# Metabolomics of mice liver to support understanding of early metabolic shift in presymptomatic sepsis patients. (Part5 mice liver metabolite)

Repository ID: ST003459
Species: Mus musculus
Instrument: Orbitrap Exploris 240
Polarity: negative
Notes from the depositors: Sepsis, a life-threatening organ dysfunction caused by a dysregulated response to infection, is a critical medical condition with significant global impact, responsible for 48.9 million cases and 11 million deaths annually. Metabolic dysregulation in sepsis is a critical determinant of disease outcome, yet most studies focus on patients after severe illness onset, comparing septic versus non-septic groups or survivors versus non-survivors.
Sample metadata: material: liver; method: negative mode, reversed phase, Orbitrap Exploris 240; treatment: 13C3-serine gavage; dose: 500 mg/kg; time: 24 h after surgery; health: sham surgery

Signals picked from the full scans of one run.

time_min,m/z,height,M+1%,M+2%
3.85,128.878,8.1e4,-,-
3.85,164.836,6.6e4,-,-
3.85,187.861,5.9e4,-,-
3.86,339.838,4.9e4,-,-
3.91,210.879,6.3e4,-,-
3.93,116.929,3.1e5,-,-
3.93,144.923,2.1e5,-,-
3.93,173.926,2.0e5,-,-
3.93,85.947,1.3e5,-,-
3.93,119.908,1.3e5,-,-
3.93,115.921,7.5e4,-,-
3.93,101.934,6.2e4,-,-
3.93,130.936,6.0e4,-,-
3.93,99.926,5.9e4,-,-
3.93,134.895,5.4e4,-,-
3.93,163.897,5.3e4,-,-
3.95,179.936,1.7e5,-,-
3.95,230.115,7.2e4,-,-
3.95,157.863,5.5e4,-,-
3.96,163.941,2.4e5,-,-
3.96,153.913,1.7e5,-,-
3.96,494.790,7.2e4,30,-
3.96,141.912,7.0e4,-,-
3.96,205.936,5.5e4,-,-
3.98,145.941,5.3e4,-,-
4.01,134.865,3.2e5,-,-
4.01,126.881,1.3e5,-,-
4.01,326.830,6.3e4,-,-
4.01,187.861,6.2e4,-,-
4.01,153.900,4.5e4,-,-
4.02,426.230,2.8e5,14,-
4.02,275.044,2.8e5,-,-
4.02,286.081,2.0e5,10,13
4.02,353.060,1.8e5,17,-
4.02,331.078,1.6e5,13,-
4.02,494.218,1.5e5,-,-
4.02,399.065,1.4e5,-,-
4.02,241.083,1.4e5,-,-
4.02,444.011,1.3e5,24,-
4.02,606.945,1.2e5,27,-
4.02,277.041,9.6e4,-,-
4.02,276.052,9.1e4,-,-
4.02,265.015,9.0e4,-,-
4.02,283.077,8.0e4,-,-
4.02,294.088,7.5e4,-,-
4.02,298.050,7.4e4,-,-
4.02,231.054,6.8e4,-,-
4.02,370.196,6.1e4,-,-
4.02,448.212,5.8e4,-,-
4.02,267.012,5.5e4,-,-
4.02,336.235,5.2e4,-,-
4.02,403.008,5.1e4,-,-
4.02,302.063,4.9e4,-,-
4.04,187.109,2.0e5,9,-
4.04,284.066,1.4e5,-,-
4.04,136.863,1.1e5,-,-
4.04,379.218,1.0e5,-,-
4.04,425.224,6.7e4,-,-
4.04,343.031,5.8e4,-,-
4.04,332.031,4.7e4,-,-
4.04,183.848,4.6e4,-,-
4.10,129.936,2.5e5,-,-
4.10,163.847,2.2e5,-,-
4.10,123.902,1.9e5,-,-
4.10,209.834,1.6e5,-,-
4.10,238.875,1.5e5,-,-
4.10,293.885,1.1e5,-,-
4.10,303.914,9.4e4,-,-
4.10,210.880,7.4e4,-,-
4.10,242.887,6.6e4,-,-
4.10,283.856,6.2e4,-,-
4.10,122.894,5.5e4,-,-
4.11,100.934,2.9e5,-,-
4.11,248.904,1.0e5,-,-
4.11,252.916,9.5e4,-,-
4.11,240.872,6.2e4,-,-
4.11,119.908,5.4e4,-,-
4.13,233.931,1.8e5,-,-
4.13,511.793,1.4e5,-,-
4.15,348.859,2.3e5,-,-
4.15,101.941,1.9e5,-,-
4.15,158.908,8.8e4,-,-
4.15,146.931,5.6e4,-,-
4.16,596.882,1.3e5,-,-
4.16,166.051,1.3e5,-,-
4.16,370.162,6.2e4,-,-
4.16,292.000,5.9e4,-,-
4.16,290.929,4.9e4,-,-
4.17,681.971,1.3e5,-,-
4.17,266.978,1.2e5,-,-
4.17,475.095,9.3e4,-,-
4.17,87.925,7.9e4,-,-
4.17,423.095,5.5e4,-,-
4.18,321.015,2.8e5,12,-
4.18,273.015,1.4e5,-,-
4.18,222.988,9.8e4,-,-
4.18,387.943,8.4e4,16,-
4.18,130.087,7.5e4,-,-
4.18,519.038,7.4e4,45,-
4.18,213.010,6.5e4,-,-
4.18,693.211,6.3e4,36,-
4.18,598.093,4.7e4,-,-
4.18,187.030,4.7e4,-,-
4.18,292.926,4.6e4,-,-
4.19,358.104,3.3e5,15,-
4.19,284.026,3.2e5,11,-
4.19,220.991,2.9e5,-,-
4.19,576.283,2.0e5,31,-
4.19,852.300,1.9e5,51,14
4.19,559.181,1.6e5,28,-
4.19,404.109,1.5e5,17,-
4.19,377.151,1.2e5,16,-
4.19,306.080,1.1e5,-,-
4.19,608.122,1.0e5,35,-
4.19,377.089,1.0e5,-,-
4.19,363.107,1.0e5,-,-
4.19,232.028,8.6e4,-,-
4.19,373.076,8.1e4,-,-
4.19,317.021,7.7e4,-,-
4.19,396.076,7.6e4,-,-
4.19,219.983,7.3e4,-,-
4.19,481.165,7.3e4,31,34
4.19,507.037,6.9e4,-,-
4.19,489.199,6.8e4,-,-
4.19,274.023,6.5e4,-,-
4.19,314.114,6.1e4,-,-
4.19,464.063,6.1e4,-,-
4.19,722.213,5.9e4,-,-
4.19,767.060,5.7e4,-,-
4.19,315.167,5.6e4,-,-
4.19,217.004,5.6e4,-,-
4.19,937.389,5.4e4,-,-
4.19,842.271,5.1e4,-,-
4.19,508.184,5.1e4,-,-
4.19,571.132,5.1e4,36,-
4.19,314.094,4.9e4,-,-
4.19,369.115,4.9e4,-,-
4.19,293.008,4.9e4,-,-
4.19,256.031,4.9e4,-,-
4.19,230.012,4.5e4,-,-
4.20,428.086,3.2e5,19,-
4.20,103.920,1.1e5,-,-
4.20,255.960,1.0e5,-,-
4.20,89.941,9.7e4,-,-
4.20,421.948,9.6e4,-,-
4.20,288.996,7.2e4,-,-
4.20,248.023,6.8e4,-,-
4.20,257.957,6.7e4,-,-
4.20,403.087,6.1e4,-,-
4.20,344.006,5.4e4,-,-
4.20,682.973,5.2e4,-,-
4.20,419.082,4.7e4,-,-
4.21,143.935,1.7e5,-,-
4.21,254.952,1.1e5,-,-
4.21,392.945,8.2e4,-,-
4.21,219.081,8.2e4,-,-
4.21,235.076,7.6e4,-,-
4.21,523.032,6.7e4,29,-
4.21,317.998,6.4e4,-,-
4.21,256.949,6.3e4,-,-
4.21,229.025,6.2e4,-,-
4.21,333.976,6.1e4,-,-
4.23,342.997,2.9e5,-,-
4.23,287.987,1.1e5,-,-
4.23,299.007,5.4e4,-,-
4.23,138.907,5.0e4,-,-
4.23,307.969,4.7e4,-,-
4.24,160.842,2.4e5,-,-
4.24,162.839,2.1e5,-,-
4.24,155.874,1.8e5,-,-
4.24,136.910,1.6e5,-,-
4.24,126.881,1.6e5,-,-
4.24,389.003,1.5e5,16,-
4.24,170.871,1.3e5,-,-
4.24,128.878,1.0e5,-,-
4.24,172.868,9.1e4,-,-
4.24,332.969,8.8e4,-,-
4.24,213.918,8.0e4,-,-
4.24,248.887,5.9e4,-,-
4.24,447.131,4.7e4,-,-
4.24,197.890,4.6e4,-,-
4.25,362.042,1.2e5,-,-
4.25,164.836,8.4e4,-,-
4.25,162.893,7.2e4,-,-
4.25,187.861,6.5e4,-,-
4.25,326.830,5.8e4,-,-
4.25,238.858,5.5e4,-,-
4.25,160.893,4.7e4,-,-
4.25,189.858,4.7e4,-,-
4.26,341.984,9.8e4,-,-
4.26,352.013,8.8e4,-,-
4.26,234.927,6.5e4,-,-
4.26,343.981,5.3e4,-,-
4.26,360.062,5.3e4,-,-
4.26,187.109,4.6e4,-,-
4.28,264.945,2.2e5,-,-
4.28,130.051,1.9e5,-,-
4.28,116.928,1.9e5,-,-
4.28,234.956,1.3e5,-,-
4.28,279.954,1.2e5,-,-
4.28,310.950,8.9e4,-,-
4.28,257.914,8.3e4,-,-
4.28,380.886,7.8e4,-,-
4.28,300.921,6.8e4,-,-
4.28,325.959,6.5e4,-,-
4.28,266.942,6.0e4,-,-
4.28,88.040,6.0e4,-,-
4.28,320.979,5.9e4,-,-
4.28,136.028,5.0e4,-,-
4.28,315.930,4.6e4,-,-
4.29,239.903,1.6e5,-,-
4.29,302.943,5.1e4,-,-
4.32,229.874,1.9e5,-,-
4.32,199.899,1.2e5,-,-
4.32,275.919,8.2e4,-,-
4.32,91.912,6.6e4,-,-
4.32,265.890,5.9e4,-,-
4.32,117.019,5.5e4,-,-
4.32,255.822,4.5e4,-,-
4.33,303.913,1.2e5,-,-
4.33,228.846,5.4e4,-,-
4.34,205.840,2.7e5,-,-
4.34,207.837,2.7e5,-,-
4.34,123.902,1.5e5,-,-
4.34,223.902,1.4e5,-,-
4.34,238.875,1.2e5,-,-
4.34,161.850,1.2e5,-,-
4.34,248.904,1.1e5,-,-
4.34,187.874,1.0e5,-,-
4.34,163.847,9.8e4,-,-
4.34,129.867,9.6e4,-,-
4.34,209.834,9.2e4,-,-
4.34,148.879,8.2e4,-,-
4.34,213.873,6.0e4,-,-
4.34,283.856,5.0e4,-,-
4.34,197.808,5.0e4,-,-
4.34,242.888,4.6e4,-,-
4.35,116.928,1.8e5,-,-
4.35,511.793,1.3e5,24,8
4.35,219.863,1.2e5,-,-
4.35,293.885,1.1e5,-,-
4.35,153.913,1.1e5,-,-
4.35,189.871,7.7e4,-,-
4.35,211.918,7.4e4,-,-
4.35,252.916,7.2e4,-,-
4.35,352.854,6.9e4,-,-
4.35,123.878,6.3e4,-,-
4.35,453.786,6.3e4,20,46
4.35,220.909,5.1e4,-,-
4.35,253.965,5.0e4,-,-
4.35,169.907,5.0e4,-,-
4.37,336.859,2.3e5,-,-
4.37,307.856,1.7e5,-,-
4.37,219.845,1.6e5,-,-
4.37,221.842,1.1e5,-,-
4.37,465.787,1.1e5,31,-
4.37,494.790,7.6e4,24,62
4.37,656.715,7.5e4,31,-
4.37,231.871,7.3e4,-,-
4.37,338.859,6.8e4,-,-
4.37,248.887,5.8e4,-,-
4.37,344.866,4.8e4,-,-
4.38,137.036,6.0e4,-,-
4.38,197.890,5.2e4,-,-
4.38,185.845,4.6e4,-,-
4.39,218.067,1.9e5,-,-
4.39,270.979,6.7e4,-,-
4.39,220.074,5.6e4,-,-
4.39,350.937,4.6e4,-,-
4.40,304.869,2.2e5,-,-
4.40,362.042,1.4e5,-,-
4.40,244.130,1.1e5,-,-
4.40,341.984,1.1e5,-,-
4.40,352.013,9.7e4,-,-
4.40,343.981,6.4e4,-,-
4.40,262.087,6.1e4,-,-
4.40,392.977,4.7e4,-,-
4.41,267.099,2.2e5,-,-
4.41,483.928,2.0e5,30,-
4.41,461.065,1.7e5,-,-
4.41,315.968,1.6e5,-,-
4.41,305.939,1.5e5,-,-
4.41,187.109,1.1e5,-,-
4.41,349.868,9.8e4,15,-
4.41,370.994,9.8e4,-,-
4.41,307.936,9.3e4,-,-
4.41,425.922,8.3e4,-,-
4.41,314.960,7.6e4,-,-
4.41,220.129,6.9e4,-,-
4.41,334.005,5.7e4,-,-
4.41,367.000,5.7e4,-,-
4.41,317.044,5.6e4,-,-
4.41,437.922,5.6e4,-,-
4.41,280.999,4.9e4,-,-
4.42,360.965,5.0e4,-,-
4.42,396.919,4.5e4,-,-
4.44,336.168,1.9e5,-,-
4.44,302.136,6.8e4,-,-
4.45,205.065,2.4e5,-,-
4.45,231.099,1.1e5,-,-
4.45,349.988,5.8e4,-,-
4.46,137.899,3.0e5,-,-
4.46,197.902,2.2e5,-,-
4.46,180.973,1.1e5,-,-
4.46,123.902,8.7e4,-,-
4.46,199.899,8.1e4,-,-
4.46,248.904,7.8e4,-,-
4.46,163.847,7.5e4,-,-
4.46,213.088,6.6e4,-,-
4.46,303.914,6.3e4,-,-
4.46,170.833,5.8e4,-,-
4.46,187.873,5.2e4,-,-
4.46,92.920,4.7e4,-,-
4.47,160.842,3.1e5,-,-
4.47,162.839,3.0e5,-,-
4.47,134.865,3.0e5,-,-
4.47,308.162,2.5e5,15,-
4.47,155.874,2.2e5,-,-
4.47,207.837,2.0e5,-,-
4.47,229.874,2.0e5,-,-
4.47,180.900,1.8e5,-,-
4.47,136.910,1.8e5,-,-
4.47,205.840,1.7e5,-,-
4.47,170.871,1.7e5,-,-
4.47,126.881,1.6e5,-,-
4.47,219.845,1.5e5,-,-
4.47,157.872,1.3e5,-,-
4.47,136.863,1.2e5,-,-
4.47,128.878,1.2e5,-,-
4.47,172.868,1.1e5,-,-
4.47,221.842,1.0e5,-,-
4.47,164.836,1.0e5,-,-
4.47,364.003,1.0e5,-,-
4.47,267.146,9.8e4,-,-
4.47,353.975,9.3e4,-,-
4.47,326.830,8.7e4,16,-
4.47,183.848,8.6e4,-,-
4.47,187.861,8.5e4,-,-
4.47,134.988,8.2e4,-,-
4.47,231.871,7.5e4,-,-
4.47,219.863,7.3e4,-,-
4.47,248.887,7.2e4,-,-
4.47,238.858,6.8e4,-,-
4.47,182.897,6.6e4,-,-
4.47,223.902,6.6e4,-,-
4.47,161.850,6.6e4,-,-
4.47,197.890,6.4e4,-,-
4.47,138.907,6.3e4,-,-
4.47,238.875,6.2e4,-,-
4.47,189.858,6.2e4,-,-
4.47,153.913,6.1e4,-,-
4.47,129.867,5.7e4,-,-
4.47,133.907,5.7e4,-,-
4.47,343.946,5.4e4,-,-
4.47,153.900,5.4e4,-,-
4.47,210.885,5.0e4,-,-
4.47,257.819,5.0e4,-,-
4.47,193.877,4.8e4,-,-
4.47,91.912,4.7e4,-,-
4.47,240.855,4.7e4,-,-
4.47,148.880,4.6e4,-,-
4.49,258.182,7.6e4,-,-
4.50,668.073,3.0e5,-,-
4.50,669.075,2.2e5,61,30
4.50,232.931,2.1e5,-,-
4.50,188.941,1.8e5,19,-
4.50,68.129,1.7e5,-,-
4.50,111.009,1.6e5,-,-
4.50,332.147,1.5e5,-,-
4.50,229.937,1.2e5,-,-
4.50,633.128,1.1e5,41,-
4.50,143.952,1.1e5,-,-
4.50,185.947,9.4e4,-,-
4.50,635.134,9.1e4,49,38
4.50,299.919,6.8e4,-,-
4.50,359.157,5.9e4,-,-
4.50,186.934,5.8e4,-,-
4.50,189.940,5.6e4,-,-
4.50,133.014,5.1e4,-,-
4.50,764.989,4.8e4,68,-
4.52,343.995,1.5e5,12,-
4.52,215.073,1.4e5,-,-
4.52,260.125,1.1e5,-,-
4.52,664.057,1.1e5,-,-
4.52,68.240,1.0e5,-,-
4.52,175.942,9.2e4,-,-
4.52,161.045,9.0e4,-,-
4.52,157.931,8.3e4,-,-
4.52,666.568,7.5e4,-,-
4.52,247.094,7.1e4,-,-
4.52,766.994,7.0e4,41,42
4.52,668.571,6.4e4,-,-
4.52,651.101,4.7e4,-,-
4.53,185.962,6.3e4,-,-
4.54,369.099,2.2e5,21,-
4.54,227.905,2.0e5,-,-
4.54,229.902,1.2e5,-,-
4.54,239.931,1.1e5,-,-
4.54,203.973,8.1e4,-,-
4.54,511.793,7.7e4,-,-
